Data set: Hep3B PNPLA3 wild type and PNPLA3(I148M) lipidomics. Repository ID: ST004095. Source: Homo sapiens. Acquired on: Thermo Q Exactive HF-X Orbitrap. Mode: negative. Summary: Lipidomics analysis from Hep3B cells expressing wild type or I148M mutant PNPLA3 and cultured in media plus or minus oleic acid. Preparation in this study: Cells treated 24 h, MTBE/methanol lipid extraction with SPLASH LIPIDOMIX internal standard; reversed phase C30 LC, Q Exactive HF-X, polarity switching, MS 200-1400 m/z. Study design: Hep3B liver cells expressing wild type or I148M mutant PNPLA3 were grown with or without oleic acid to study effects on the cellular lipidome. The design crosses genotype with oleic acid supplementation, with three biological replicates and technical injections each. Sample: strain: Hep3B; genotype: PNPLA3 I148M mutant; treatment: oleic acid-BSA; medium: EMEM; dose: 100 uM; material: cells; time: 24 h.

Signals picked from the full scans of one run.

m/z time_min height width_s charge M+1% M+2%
815.6504 10.71 2.7e5 7 1 65 -
831.6475 10.71 1.2e5 11 - - -
982.5634 10.71 9.8e4 5 - - -
873.5541 10.71 8.2e4 8 - - -
849.5650 10.73 3.2e5 4 - - -
479.3514 10.73 2.5e5 9 - - -
264.9342 10.73 2.0e5 8 - - -
686.4772 10.73 1.8e5 6 - - -
823.5487 10.73 1.8e5 8 - - -
977.7658 10.73 1.8e5 4 - - -
425.3999 10.73 1.7e5 16 - - -
439.4155 10.73 1.6e5 11 - - -
868.5707 10.73 1.4e5 4 - - -
519.3471 10.73 1.2e5 5 - - -
727.6011 10.73 1.2e5 13 - - -
791.5439 10.73 1.1e5 9 - - -
699.6166 10.73 8.7e4 5 - - -
761.6038 10.73 7.8e4 12 - - -
1486.2045 10.73 7.5e4 3 - - -
747.5223 10.74 3.6e5 7 1 59 -
795.5175 10.74 2.9e5 6 - - -
701.5838 10.74 2.3e5 10 - - -
249.9777 10.74 2.1e5 5 - - -
735.5815 10.74 1.6e5 11 - - -
747.5059 10.74 1.6e5 5 - - -
232.9863 10.74 1.4e5 8 - - -
1070.6842 10.74 1.2e5 8 1 53 -
821.5305 10.74 1.0e5 6 - - -
803.5595 10.74 1.0e5 5 - - -
851.5147 10.74 8.5e4 5 - - -
484.9993 10.74 4.6e4 6 - - -
475.3598 10.76 3.5e5 7 1 34 -
562.2287 10.76 3.5e5 7 - - -
781.6315 10.76 2.8e5 11 - - -
914.5753 10.76 2.8e5 5 1 60 -
433.3296 10.76 2.7e5 5 - - -
1453.0945 10.76 2.4e5 9 1 119 50
242.9431 10.76 2.1e5 6 - - -
1556.0875 10.76 1.9e5 9 1 58 39
553.3374 10.76 1.7e5 7 - - -
485.2725 10.76 1.7e5 5 - - -
242.1758 10.76 1.0e5 13 - - -
732.4971 10.77 4.1e5 5 - - -
473.3440 10.77 3.9e5 6 1 31 -
511.3257 10.77 3.2e5 4 - - -
722.6164 10.77 3.1e5 10 1 47 -
325.1841 10.77 2.8e5 9 - - -
659.4656 10.77 2.5e5 8 1 42 -
483.4416 10.77 2.1e5 9 - - -
455.4104 10.77 1.8e5 10 - - -
339.1997 10.77 1.6e5 11 - - -
453.4311 10.77 1.5e5 16 - - -
411.3841 10.77 1.5e5 10 - - -
850.6315 10.77 1.5e5 6 - - -
329.2331 10.77 1.2e5 11 - - -
472.3476 10.77 1.1e5 4 - - -
265.1478 10.77 1.1e5 6 - - -
315.2539 10.77 1.0e5 6 - - -
1488.1675 10.77 9.2e4 4 1 119 -
230.9556 10.77 8.7e4 5 - - -
511.4727 10.77 8.4e4 5 - - -
495.4779 10.77 7.5e4 6 - - -
311.1685 10.79 4.1e5 9 - - -
531.3499 10.79 3.5e5 8 1 34 -
557.2285 10.79 3.3e5 7 - - -
559.2272 10.79 2.1e5 7 - - -
214.4958 10.79 1.9e5 11 - - -
206.9721 10.79 1.5e5 10 - - -
474.3640 10.79 1.2e5 6 - - -
579.3134 10.79 1.1e5 6 - - -
701.4957 10.79 1.0e5 6 - - -
501.2678 10.79 9.5e4 4 - - -
256.9549 10.79 7.7e4 7 - - -
1456.0574 10.80 3.0e5 7 1 91 56
1582.1042 10.80 1.7e5 9 1 102 -
545.3466 10.80 9.8e4 7 - - -
750.1465 10.80 8.2e4 9 - - -
204.0410 10.80 5.9e4 7 - - -
734.5371 10.82 3.5e5 5 1 44 38
830.5986 10.82 2.1e5 6 1 53 -
606.5103 10.82 2.0e5 7 - - -
822.5303 10.82 1.9e5 6 - - -
745.5045 10.82 1.8e5 9 - - -
297.1529 10.82 1.5e5 8 - - -
754.5417 10.82 1.2e5 13 - - -
1568.0636 10.82 1.1e5 3 - - -
880.4877 10.82 1.1e5 7 - - -
504.3542 10.82 1.1e5 8 - - -
736.5842 10.82 1.0e5 9 - - -
421.2261 10.82 9.1e4 7 - - -
691.5113 10.83 3.4e5 15 1 44 -
859.5343 10.83 3.3e5 10 1 49 -
473.2823 10.83 3.2e5 14 - - -
768.6792 10.83 2.1e5 11 - - -
944.5629 10.83 2.1e5 11 1 46 -
756.4112 10.83 1.9e5 6 - - -
1594.0814 10.83 1.8e5 5 1 59 -
864.5550 10.83 1.5e5 5 - - -
886.5062 10.83 1.0e5 11 - - -
850.6164 10.83 8.6e4 7 - - -
898.4833 10.84 2.6e5 4 1 46 -
763.1172 10.84 1.0e5 5 - - -
1526.0234 10.86 3.1e5 6 1 112 55
892.4663 10.86 1.7e5 5 - - -
766.5179 10.89 2.8e5 14 1 47 -
762.5731 10.89 2.2e5 6 - - -
1497.0638 10.89 2.1e5 6 - - -
1480.1140 10.89 1.7e5 7 - - -
1491.0851 10.89 1.3e5 7 1 105 -
713.5609 10.90 3.1e5 8 1 47 -
1552.0380 10.92 4.1e5 6 1 115 44
924.4993 10.92 1.4e5 4 - - -
481.4624 10.92 1.2e5 16 - - -
838.5605 10.95 2.7e5 8 1 50 -
795.0140 10.96 4.2e5 5 - - -
782.1128 10.96 3.9e5 5 - - -
1588.0545 10.96 2.9e5 6 1 64 -
918.4818 10.96 2.5e5 7 1 73 -
796.0315 10.96 2.2e5 4 - - -
685.4815 10.96 2.0e5 18 - - -
912.5196 10.96 1.9e5 10 - - -
1546.0859 10.99 4.0e5 6 1 137 69
1570.0832 10.99 2.8e5 7 1 105 -
907.5078 10.99 1.7e5 17 - - -
793.5346 11.01 2.2e5 19 - - -
1576.0785 11.05 2.2e5 11 - - -
783.9059 11.05 2.1e5 18 - - -
890.5249 11.05 2.0e5 10 - - -
771.2684 11.06 2.2e5 15 - - -
776.1658 11.08 4.0e5 9 - - -
1608.1205 11.08 2.3e5 8 - - -
782.5326 11.08 2.1e5 4 - - -
206.6401 11.08 1.2e5 5 - - -
467.4462 11.08 1.2e5 8 - - -
776.6527 11.09 3.9e5 13 2 57 -
746.5148 11.09 3.8e5 7 - - -
895.5507 11.09 3.1e5 10 - - -
776.7004 11.09 2.1e5 8 - - -
1577.0806 11.09 1.6e5 6 - - -
761.5330 11.11 4.0e5 5 - - -
846.5392 11.11 3.1e5 20 - - -
777.9385 11.11 2.2e5 10 - - -
794.5361 11.11 1.4e5 7 - - -
1420.0392 11.12 2.8e5 9 1 79 -
776.4143 11.12 2.5e5 10 - - -
758.5345 11.12 2.3e5 4 - - -
206.9721 11.12 1.2e5 10 - - -
906.5029 11.14 3.4e5 16 - - -
935.5963 11.14 2.9e5 8 - - -
1446.0524 11.14 2.9e5 11 1 77 -
248.9729 11.14 1.7e5 27 - - -
1634.1332 11.14 1.3e5 5 - - -
796.9662 11.15 1.6e5 13 - - -
701.5855 11.15 1.5e5 5 - - -
920.5655 11.17 3.9e5 10 - - -
770.5803 11.17 1.6e5 5 - - -
200.6400 11.18 2.2e5 25 - - -
1566.0730 11.18 2.1e5 5 1 110 -
819.5502 11.18 1.6e5 9 - - -
792.5576 11.19 3.9e5 10 1 67 -
795.9756 11.19 3.0e5 24 - - -
1563.1294 11.19 2.4e5 7 - - -
689.5607 11.21 2.6e5 9 - - -
929.5386 11.21 2.0e5 6 - - -
1546.0848 11.22 4.2e5 11 - - -
1619.1096 11.22 4.1e5 5 1 83 -
856.5117 11.22 2.2e5 7 - - -
200.8911 11.22 1.2e5 12 - - -
1601.0650 11.24 2.3e5 10 1 111 -
921.5666 11.24 2.3e5 10 - - -
522.4898 11.24 1.7e5 5 - - -
1454.0216 11.25 3.4e5 7 - - -
200.6450 11.25 1.9e5 20 - - -
1547.0875 11.27 3.5e5 10 - - -
744.3924 11.27 3.2e5 4 - - -
732.6950 11.27 2.9e5 7 - - -
1572.1003 11.27 2.7e5 3 1 92 -
872.5537 11.27 2.5e5 13 - - -
738.8897 11.27 2.3e5 6 - - -
738.1460 11.28 3.8e5 4 - - -
809.2280 11.28 3.1e5 20 - - -
1518.0710 11.28 2.3e5 5 - - -
691.5022 11.28 1.7e5 5 - - -
1625.0638 11.31 3.4e5 5 1 68 -
1526.0386 11.33 3.8e5 9 1 91 -
821.5327 11.33 2.9e5 5 - - -
731.6234 11.33 2.4e5 11 - - -
1617.0941 11.34 3.9e5 6 1 80 -
221.3874 11.34 3.1e5 6 - - -
771.7392 11.34 2.9e5 7 - - -
894.2981 11.34 2.8e5 3 - - -
878.9076 11.34 2.8e5 3 - - -
762.5995 11.34 2.8e5 6 - - -
765.9274 11.34 2.1e5 9 - - -
885.0509 11.35 3.6e5 5 - - -
221.3936 11.35 2.8e5 6 - - -
311.1685 11.37 3.5e5 16 - - -
765.9105 11.37 3.1e5 6 - - -
894.4821 11.37 3.0e5 12 1 81 -
302.8293 11.37 2.5e5 26 - - -
221.6385 11.37 2.3e5 4 - - -
325.1842 11.37 2.0e5 21 - - -
759.3912 11.38 3.6e5 10 - - -
1634.0707 11.38 3.5e5 4 1 124 -
848.5441 11.38 3.2e5 17 - - -
1602.0648 11.40 2.0e5 7 - - -
1552.0477 11.41 3.5e5 10 1 107 58
232.9313 11.41 2.4e5 9 - - -
878.5131 11.41 2.3e5 9 - - -
1506.0687 11.41 2.1e5 11 - - -
1534.1009 11.43 2.4e5 9 - - -
849.5506 11.44 2.0e5 11 - - -
1544.0867 11.44 1.6e5 11 1 89 -
1473.0704 11.46 1.9e5 10 - - -
1612.1495 11.46 1.6e5 6 1 99 -
1464.0301 11.46 1.1e5 5 - - -
1586.1333 11.47 2.7e5 7 1 115 50
858.5275 11.47 2.6e5 10 1 73 -
425.4000 11.47 1.8e5 59 - - -
1540.0632 11.47 1.5e5 10 - - -
897.5676 11.49 3.7e5 12 - - -
1571.1065 11.49 1.6e5 5 - - -
938.5353 11.49 1.0e5 13 - - -
1574.1148 11.50 1.1e5 3 1 115 -
835.5712 11.51 1.7e5 12 - - -
775.5978 11.51 1.2e5 23 - - -
236.1051 11.51 8.9e4 14 - - -
769.5593 11.53 3.5e5 8 1 31 -
1472.0667 11.53 2.0e5 12 - - -
814.5607 11.53 1.9e5 14 1 50 -
594.5102 11.53 1.3e5 7 - - -
699.4970 11.53 8.2e4 11 - - -
207.1443 11.53 7.8e4 7 - - -
1500.0919 11.55 1.6e5 12 - - -
845.5335 11.55 1.3e5 8 - - -
1568.0864 11.55 1.2e5 10 1 152 -
1456.0326 11.55 1.0e5 5 1 119 -
1489.0456 11.55 9.3e4 8 - - -
214.4930 11.56 1.7e5 13 - - -
1557.1049 11.56 1.5e5 6 1 119 -
879.5169 11.56 1.1e5 7 - - -
779.8444 11.56 7.2e4 6 - - -
774.5812 11.57 1.3e5 9 - - -
1585.0656 11.57 1.2e5 7 - - -
900.4980 11.57 1.2e5 10 - - -
1528.0482 11.57 8.7e4 7 - - -
767.3015 11.57 7.9e4 6 - - -
1515.0610 11.59 2.4e5 7 1 114 50
876.4992 11.59 1.9e5 10 - - -
854.5126 11.59 1.5e5 11 - - -
1594.1009 11.59 1.4e5 11 1 115 -
812.5809 11.59 1.0e5 11 - - -
407.1687 11.59 9.4e4 11 - - -
723.4975 11.59 8.1e4 4 - - -
719.5849 11.59 7.6e4 12 - - -
1482.0530 11.60 3.2e5 6 1 111 53
1553.0625 11.60 2.9e5 5 1 41 -
870.4820 11.60 2.5e5 11 1 67 -
878.5136 11.60 2.1e5 7 - - -
1526.1072 11.60 1.6e5 6 - - -
740.8766 11.60 1.4e5 8 - - -
1502.0392 11.60 1.2e5 11 - - -
1504.0410 11.60 9.3e4 6 - - -
735.6767 11.60 5.9e4 5 - - -
746.4317 11.62 1.6e5 11 - - -
734.6858 11.62 1.4e5 11 - - -
735.5813 11.62 1.4e5 18 - - -
727.6473 11.62 1.3e5 17 - - -
742.6316 11.62 1.2e5 13 1 66 -
743.5948 11.62 9.1e4 42 - - -
715.6118 11.62 7.8e4 8 - - -
740.5849 11.63 3.5e5 9 - - -
864.5768 11.63 2.6e5 12 - - -
740.8906 11.63 1.8e5 6 - - -
860.5831 11.63 1.4e5 11 - - -
1578.0706 11.63 9.3e4 12 - - -
877.5023 11.63 7.2e4 5 - - -
814.5005 11.65 1.2e5 7 - - -
795.6346 11.65 9.3e4 15 - - -
474.2857 11.65 6.0e4 10 - - -
726.5085 11.66 3.4e5 9 1 54 -
453.4315 11.66 1.5e5 24 1 47 -
859.5309 11.66 1.1e5 3 - - -
1563.1310 11.66 9.7e4 11 - - -
297.1529 11.66 8.8e4 10 - - -
221.1543 11.66 6.4e4 5 - - -
1587.1354 11.66 6.4e4 9 - - -
249.9635 11.66 6.2e4 7 - - -
495.4785 11.66 5.9e4 4 - - -
239.0924 11.66 5.1e4 7 - - -
841.5777 11.68 2.3e5 12 - - -
1493.1272 11.68 1.1e5 7 1 99 -
767.5532 11.69 1.5e5 10 - - -
845.5344 11.69 1.2e5 12 - - -
1548.1127 11.71 9.5e4 20 - - -
734.5351 11.72 1.2e5 14 - - -
1517.1367 11.72 1.2e5 18 - - -
1529.1474 11.72 1.2e5 5 - - -
207.0884 11.72 7.5e4 8 - - -
738.5869 11.74 3.9e5 14 - - -
1555.1660 11.74 1.6e5 9 1 66 45
736.5836 11.74 1.0e5 51 - - -
1564.1370 11.74 1.0e5 7 - - -
1586.1335 11.74 9.0e4 12 - - -
758.5798 11.75 1.2e5 7 - - -
705.5267 11.75 9.9e4 10 - - -
797.2110 11.75 8.9e4 9 - - -
1539.1299 11.75 8.0e4 6 - - -
1325.7955 11.75 7.5e4 3 - - -
426.4032 11.75 4.8e4 9 - - -
927.5631 11.77 1.7e5 13 - - -
804.2080 11.77 1.6e5 11 - - -
791.0814 11.77 1.6e5 5 - - -
798.0215 11.77 1.4e5 14 - - -
820.5114 11.77 6.5e4 7 - - -
849.6195 11.77 5.4e4 8 - - -
1550.2118 11.78 2.7e5 9 1 89 48
1581.1810 11.78 1.7e5 12 1 96 -
911.5840 11.78 9.0e4 9 - - -
881.5640 11.78 8.8e4 8 - - -
787.5728 11.78 8.4e4 11 - - -
797.0790 11.78 7.6e4 8 - - -
821.6668 11.78 6.1e4 5 - - -
1543.1641 11.79 2.6e5 11 1 81 37
933.5791 11.79 2.1e5 15 1 50 -
1549.1203 11.79 1.1e5 11 - - -
790.1612 11.79 6.8e4 10 - - -
211.0971 11.79 6.0e4 11 - - -
731.5399 11.81 2.3e5 24 - - -
823.5495 11.81 1.8e5 8 - - -
676.4922 11.81 1.2e5 8 1 53 -
739.5895 11.81 1.2e5 17 - - -
1001.5647 11.81 7.3e4 7 - - -
484.9996 11.81 6.4e4 17 - - -
239.0921 11.81 4.4e4 4 - - -
650.4976 11.82 3.9e5 6 1 35 -
797.5189 11.82 1.4e5 6 - - -
795.5900 11.82 1.2e5 22 - - -
920.5649 11.82 1.1e5 12 - - -
958.5338 11.82 9.4e4 26 - - -
904.6071 11.82 9.2e4 13 - - -
216.8792 11.82 7.4e4 7 - - -
207.0883 11.82 6.7e4 17 - - -
1530.1507 11.82 6.3e4 11 - - -
812.5796 11.82 6.3e4 17 - - -
212.9645 11.82 4.7e4 13 - - -
536.5051 11.82 4.5e4 8 - - -
1050.6962 11.84 7.7e4 4 - - -
439.4156 11.85 1.9e5 61 - - -
899.5670 11.85 1.2e5 12 - - -
787.5985 11.85 1.2e5 7 - - -
926.5349 11.85 8.9e4 17 - - -
920.5165 11.85 8.4e4 15 - - -
302.8323 11.85 6.4e4 16 - - -
784.1208 11.85 6.0e4 9 - - -
1613.1561 11.85 5.3e4 9 - - -
1562.1238 11.85 5.3e4 19 - - -
708.5459 11.87 3.0e5 7 - - -
851.5630 11.87 1.5e5 16 - - -
241.9959 11.87 6.3e4 16 - - -
1099.2721 11.88 1.5e5 9 1 84 97
223.0281 11.88 8.9e4 4 - - -
482.4658 11.88 6.3e4 11 - - -
1522.0959 11.88 6.2e4 19 - - -
807.5496 11.88 6.1e4 15 - - -
780.5380 11.88 6.1e4 10 - - -
304.9139 11.88 5.6e4 7 - - -
269.2125 11.88 5.0e4 9 - - -
221.8783 11.88 4.3e4 13 - - -
875.5667 11.90 2.1e5 8 1 74 -
922.5793 11.90 1.9e5 35 - - -
862.5972 11.90 1.3e5 13 1 55 -
1574.1281 11.90 1.1e5 20 - - -
843.5369 11.90 8.9e4 8 - - -
842.5739 11.90 7.4e4 5 - - -
1600.1489 11.90 6.0e4 11 - - -
214.1346 11.91 1.5e5 58 - - -
1536.1066 11.91 1.4e5 17 - - -
411.3842 11.91 9.8e4 55 - - -
297.2436 11.91 4.5e4 10 - - -
849.5492 11.93 3.4e5 6 - - -
894.4823 11.93 1.3e5 9 - - -
799.5584 11.93 1.1e5 13 - - -
1518.1314 11.93 9.9e4 8 1 83 -
770.4956 11.93 9.6e4 10 1 46 -
869.5530 11.93 8.9e4 8 - - -
878.5136 11.93 8.8e4 11 - - -
1486.0835 11.93 8.4e4 11 1 98 -
1507.0570 11.93 6.7e4 4 - - -
770.7239 11.93 6.0e4 7 - - -
794.5711 11.94 2.2e5 16 - - -
923.5855 11.94 1.3e5 19 - - -
1524.1008 11.94 8.8e4 21 - - -
1550.1143 11.94 8.2e4 17 1 78 -
482.3357 11.94 7.6e4 8 - - -
242.1759 11.94 6.5e4 18 - - -
555.4976 11.94 4.8e4 8 - - -
810.5672 11.96 3.2e5 15 1 52 -
1537.1092 11.96 1.1e5 15 - - -
1510.0844 11.96 1.0e5 12 1 94 -
